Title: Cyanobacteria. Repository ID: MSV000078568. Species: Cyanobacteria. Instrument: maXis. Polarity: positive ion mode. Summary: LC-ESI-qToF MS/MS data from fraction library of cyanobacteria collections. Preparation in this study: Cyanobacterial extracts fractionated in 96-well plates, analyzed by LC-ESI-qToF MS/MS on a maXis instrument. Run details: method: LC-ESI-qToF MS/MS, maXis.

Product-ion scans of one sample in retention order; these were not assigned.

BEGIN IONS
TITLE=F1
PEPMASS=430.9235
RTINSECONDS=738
158.9647 193
226.9520 999
227.9535 80
428.2751 23
429.2598 33
429.3193 101
429.3688 22
END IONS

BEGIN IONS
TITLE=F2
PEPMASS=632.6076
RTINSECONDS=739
158.9646 396
226.9520 999
227.9570 176
346.2527 153
362.9263 576
430.9136 701
431.9167 145
474.3172 145
498.9001 204
586.4368 149
END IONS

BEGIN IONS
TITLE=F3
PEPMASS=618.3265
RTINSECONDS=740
315.0573 999
317.0561 591
333.0673 577
335.0663 214
521.2239 746
522.2260 271
523.2213 290
577.2851 689
578.2883 229
579.2836 521
END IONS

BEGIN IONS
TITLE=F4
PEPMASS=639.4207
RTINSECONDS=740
203.1279 579
226.9518 999
278.3015 547
282.3211 842
311.2865 547
336.3204 526
363.9244 684
504.9394 642
571.3213 600
636.6875 947
END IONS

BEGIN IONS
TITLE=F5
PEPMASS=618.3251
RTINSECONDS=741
315.0577 475
317.0556 183
333.0679 162
521.2252 809
522.2274 329
523.2266 321
577.2880 999
578.2910 362
579.2869 480
580.2879 93
END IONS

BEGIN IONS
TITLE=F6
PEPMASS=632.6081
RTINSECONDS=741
122.0939 152
158.9623 607
226.9529 877
362.9292 999
430.9140 546
431.9323 149
494.5697 220
498.8957 157
587.4619 162
630.0990 135
END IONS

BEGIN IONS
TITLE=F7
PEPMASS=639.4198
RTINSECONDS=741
158.9585 575
226.9543 999
233.0793 500
294.9374 500
335.0231 543
419.1596 521
569.3228 782
570.2973 554
636.6756 565
637.3952 716
END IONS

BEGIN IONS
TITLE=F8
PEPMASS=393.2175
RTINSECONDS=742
158.9647 999
176.0616 216
207.1214 238
226.9505 692
318.7306 216
345.2334 216
363.2003 238
390.2606 221
391.2046 398
391.2832 286
END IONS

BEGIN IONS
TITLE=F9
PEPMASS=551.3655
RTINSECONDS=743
282.3151 184
481.2562 176
483.2809 108
508.5422 999
509.5478 285
548.3612 105
549.4307 123
549.4823 140
549.5690 116
549.6190 134
END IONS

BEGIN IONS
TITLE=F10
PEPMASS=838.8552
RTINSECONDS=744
158.9641 117
226.9521 999
228.9518 114
252.8659 77
362.9198 192
430.9115 316
566.8880 280
702.8619 310
703.8715 80
772.4821 76
END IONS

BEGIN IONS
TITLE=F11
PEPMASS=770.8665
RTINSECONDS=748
158.9644 456
226.9499 999
228.9552 124
275.1303 103
294.9329 217
362.9282 223
430.9154 430
498.9012 552
566.8911 368
634.8736 202
END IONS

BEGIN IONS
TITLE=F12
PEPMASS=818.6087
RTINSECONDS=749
158.9609 271
226.9522 708
308.2270 276
489.1710 271
522.5955 427
542.3279 551
702.8353 297
727.7133 281
815.5076 999
816.5219 973
END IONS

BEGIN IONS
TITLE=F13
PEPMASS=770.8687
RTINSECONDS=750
158.9635 298
226.9520 999
362.9282 275
430.9198 301
431.9146 99
498.9015 305
566.8885 207
632.5852 82
634.8700 185
702.8577 84
END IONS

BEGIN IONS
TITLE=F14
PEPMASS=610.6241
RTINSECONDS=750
129.0428 380
150.0927 387
158.9763 422
226.9569 957
368.3526 999
369.3548 584
370.4133 373
371.1568 464
608.6755 753
610.6164 753
END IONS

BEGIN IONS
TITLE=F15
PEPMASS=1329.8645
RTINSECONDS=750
226.9550 229
584.8799 118
591.2581 999
592.2677 318
593.2573 178
705.3666 124
869.5634 305
870.5483 328
871.5683 114
1309.7079 109
END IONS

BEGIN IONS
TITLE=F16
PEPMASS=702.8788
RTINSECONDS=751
158.9674 275
226.9559 999
227.9603 80
294.9472 135
362.9324 368
430.9211 729
498.9188 256
566.9039 151
632.6126 96
634.9004 105
END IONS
